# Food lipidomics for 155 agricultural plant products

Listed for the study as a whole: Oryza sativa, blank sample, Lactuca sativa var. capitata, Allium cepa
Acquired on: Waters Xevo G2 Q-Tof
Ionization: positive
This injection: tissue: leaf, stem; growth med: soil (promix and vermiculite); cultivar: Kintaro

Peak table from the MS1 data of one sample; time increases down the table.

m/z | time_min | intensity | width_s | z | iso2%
391.291 | 12.88 | 4.0e2 | 3 | - | -
688.498 | 12.89 | 1.1e3 | 2 | - | -
170.131 | 12.89 | 9.4e2 | 5 | - | -
128.107 | 12.90 | 5.8e2 | 4 | - | -
170.126 | 12.90 | 6.1e2 | 3 | - | -
156.143 | 12.90 | 3.7e2 | 4 | - | -
147.931 | 12.92 | 9.6e2 | 4 | - | -
142.124 | 12.92 | 3.7e2 | 2 | - | -
711.460 | 12.92 | 3.4e2 | 2 | - | -
716.516 | 12.92 | 3.7e2 | 2 | - | -
188.963 | 12.93 | 6.1e2 | 3 | - | -
688.486 | 12.93 | 1.3e3 | 2 | - | -
690.522 | 12.93 | 4.4e2 | 3 | - | -
139.117 | 12.95 | 4.3e2 | 2 | - | -
690.510 | 12.96 | 6.4e2 | 3 | - | -
171.154 | 12.96 | 6.6e2 | 2 | - | -
690.488 | 12.96 | 5.0e2 | 3 | - | -
129.104 | 12.96 | 4.5e2 | 1 | - | -
712.480 | 12.96 | 7.2e2 | 4 | - | -
190.963 | 12.97 | 7.1e2 | 2 | - | -
183.146 | 12.97 | 3.4e2 | 1 | - | -
170.124 | 12.99 | 7.3e2 | 2 | - | -
197.002 | 12.99 | 3.6e2 | 2 | - | -
792.560 | 12.99 | 4.6e2 | 3 | - | -
199.171 | 12.99 | 3.8e2 | 2 | - | -
144.982 | 13.00 | 3.8e2 | 1 | - | -
712.489 | 13.00 | 3.9e2 | 2 | - | -
689.498 | 13.01 | 7.0e2 | 3 | - | -
710.461 | 13.01 | 5.2e2 | 3 | - | -
181.030 | 13.01 | 5.3e2 | 2 | - | -
190.954 | 13.02 | 4.1e2 | 2 | - | -
128.111 | 13.02 | 3.7e2 | 2 | - | -
183.150 | 13.03 | 4.0e2 | 3 | - | -
188.960 | 13.03 | 9.7e2 | 3 | - | -
710.475 | 13.03 | 5.0e2 | 2 | - | -
190.958 | 13.04 | 8.0e2 | 4 | - | -
170.130 | 13.04 | 6.8e2 | 7 | - | -
169.133 | 13.04 | 6.3e2 | 2 | - | -
792.565 | 13.04 | 6.2e2 | 1 | - | -
147.931 | 13.06 | 1.1e3 | 3 | - | -
